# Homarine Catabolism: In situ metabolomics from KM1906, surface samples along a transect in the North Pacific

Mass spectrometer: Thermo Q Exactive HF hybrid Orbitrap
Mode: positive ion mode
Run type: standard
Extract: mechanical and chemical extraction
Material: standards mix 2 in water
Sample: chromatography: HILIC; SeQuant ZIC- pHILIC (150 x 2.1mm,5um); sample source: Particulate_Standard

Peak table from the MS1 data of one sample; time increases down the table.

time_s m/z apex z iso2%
428 158.118 3.9e4 - -
428 354.099 3.3e4 - -
428 110.060 3.0e4 - -
429 227.299 6.5e4 - -
429 95.086 5.6e4 - -
429 111.988 3.1e4 - -
430 156.991 6.7e4 - -
430 139.058 6.0e4 - -
430 112.113 5.8e4 - -
430 251.991 5.7e4 - -
430 140.144 5.7e4 - -
430 126.055 5.5e4 - -
431 180.159 7.0e4 - -
431 60.058 5.7e4 - -
431 241.060 5.5e4 - -
431 227.183 4.8e4 - -
431 170.118 4.7e4 - -
431 291.108 4.2e4 - -
431 77.039 3.9e4 - -
432 278.113 1.1e5 - -
432 167.107 4.7e4 - -
432 288.290 4.6e4 - -
432 214.984 3.5e4 - -
433 140.126 2.9e4 - -
434 171.138 3.7e4 - -
434 149.014 3.6e4 - -
434 314.093 2.8e4 - -
435 104.968 4.7e4 - -
435 142.004 3.3e4 - -
436 338.082 1.5e5 - -
436 527.189 8.0e4 - -
436 261.121 7.1e4 - -
436 147.080 4.2e4 - -
436 67.030 2.7e4 - -
437 100.937 8.1e4 - -
437 168.065 7.9e4 - -
437 98.061 6.2e4 - -
437 187.080 5.4e4 - -
437 398.185 5.0e4 - -
437 285.200 4.4e4 - -
